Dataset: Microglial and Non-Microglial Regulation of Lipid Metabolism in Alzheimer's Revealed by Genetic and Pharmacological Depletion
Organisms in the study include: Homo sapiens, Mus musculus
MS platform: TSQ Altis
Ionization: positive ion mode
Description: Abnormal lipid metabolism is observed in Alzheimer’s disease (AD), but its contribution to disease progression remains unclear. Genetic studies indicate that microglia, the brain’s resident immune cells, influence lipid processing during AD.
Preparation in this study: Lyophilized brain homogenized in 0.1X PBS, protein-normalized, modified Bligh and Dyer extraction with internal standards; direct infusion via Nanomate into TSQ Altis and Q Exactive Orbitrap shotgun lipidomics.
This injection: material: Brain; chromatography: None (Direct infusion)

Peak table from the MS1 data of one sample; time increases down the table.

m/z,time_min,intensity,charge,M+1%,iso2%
648.7,0.43,4.0e5,-,-,-
899.7,0.43,3.8e5,-,-,-
984.3,0.43,3.5e5,-,-,-
858.5,0.43,3.4e5,-,-,-
678.5,0.43,3.4e5,-,-,-
590.0,0.43,3.4e5,-,-,-
635.1,0.43,3.4e5,-,-,-
533.8,0.43,3.3e5,-,-,-
898.8,0.43,3.3e5,-,-,-
748.8,0.43,3.3e5,-,-,-
616.7,0.43,3.3e5,-,-,-
882.1,0.43,3.2e5,-,-,-
830.4,0.44,8.8e5,-,-,-
752.5,0.44,6.3e5,-,-,-
629.3,0.44,6.0e5,-,-,-
629.9,0.44,4.6e5,-,-,-
637.5,0.44,4.5e5,-,-,-
597.5,0.44,4.4e5,-,-,-
510.0,0.44,4.0e5,-,-,-
525.8,0.44,3.8e5,-,-,-
642.5,0.44,3.3e5,-,-,-
848.1,0.45,5.5e5,-,-,-
833.6,0.45,5.1e5,-,-,-
997.5,0.45,4.3e5,-,-,-
823.4,0.45,3.9e5,-,-,-
728.4,0.45,3.9e5,-,-,-
703.1,0.45,3.6e5,-,-,-
600.4,0.45,3.1e5,-,-,-
744.5,0.46,7.0e5,-,-,-
723.7,0.46,6.5e5,-,-,-
743.5,0.46,5.8e5,-,-,-
753.1,0.46,4.2e5,-,-,-
673.3,0.46,3.9e5,-,-,-
970.8,0.46,3.1e5,-,-,-
606.3,0.47,9.0e5,-,-,-
608.1,0.47,3.5e5,-,-,-
886.2,0.47,3.3e5,-,-,-
612.6,0.47,3.1e5,-,-,-
938.0,0.47,3.1e5,-,-,-
577.2,0.48,5.1e5,-,-,-
549.9,0.48,4.3e5,-,-,-
578.3,0.48,3.6e5,-,-,-
558.0,0.48,3.5e5,-,-,-
508.3,0.49,4.2e5,-,-,-
645.0,0.49,3.4e5,-,-,-
760.5,0.49,2.2e6,1,56,-
675.4,0.49,8.7e5,-,-,-
706.1,0.50,3.2e5,-,-,-
674.4,0.51,1.1e6,-,-,-
594.8,0.51,5.9e5,-,-,-
807.0,0.51,5.2e5,-,-,-
657.4,0.52,4.8e5,-,-,-
778.0,0.52,4.6e5,-,-,-
744.2,0.52,3.1e5,-,-,-
803.4,0.53,5.7e5,-,-,-
572.4,0.53,4.6e5,-,-,-
747.7,0.53,4.4e5,-,-,-
558.7,0.53,4.3e5,-,-,-
647.1,0.53,4.2e5,-,-,-
748.8,0.53,3.8e5,-,-,-
648.0,0.53,3.8e5,-,-,-
919.5,0.53,3.3e5,-,-,-
811.2,0.53,3.3e5,-,-,-
654.5,0.53,3.1e5,-,-,-
830.6,0.54,4.3e5,-,-,-
638.8,0.54,3.7e5,-,-,-
967.5,0.54,3.4e5,1,86,-
869.2,0.54,3.2e5,-,-,-
689.7,0.54,3.1e5,-,-,-
589.2,0.54,5.1e5,-,-,-
705.5,0.54,4.9e5,-,-,-
744.6,0.54,4.8e5,-,-,-
653.4,0.54,3.4e5,-,-,-
585.1,0.54,3.3e5,-,-,-
988.6,0.54,3.3e5,-,-,-
517.2,0.55,6.8e5,-,-,-
507.4,0.55,3.9e5,-,-,-
627.5,0.55,3.6e5,-,-,-
721.8,0.55,3.5e5,-,-,-
684.6,0.55,3.4e5,-,-,-
685.5,0.55,3.2e5,-,-,-
595.2,0.56,8.1e5,-,-,-
645.4,0.56,4.4e5,1,61,-
642.9,0.56,4.2e5,-,-,-
901.6,0.56,4.0e5,1,78,-
898.4,0.56,3.4e5,-,-,-
772.9,0.56,3.3e5,-,-,-
736.8,0.57,5.2e5,-,-,-
519.3,0.57,5.0e5,-,-,-
732.4,0.57,4.7e5,-,-,-
838.3,0.57,4.2e5,-,-,-
698.4,0.57,3.6e5,-,-,-
829.9,0.57,3.5e5,-,-,-
505.2,0.57,3.4e5,-,-,-
697.0,0.57,3.4e5,-,-,-
553.4,0.57,3.4e5,-,-,-
619.8,0.57,3.4e5,-,-,-
601.5,0.57,3.3e5,-,-,-
761.9,0.57,3.2e5,-,-,-
546.5,0.57,3.2e5,-,-,-
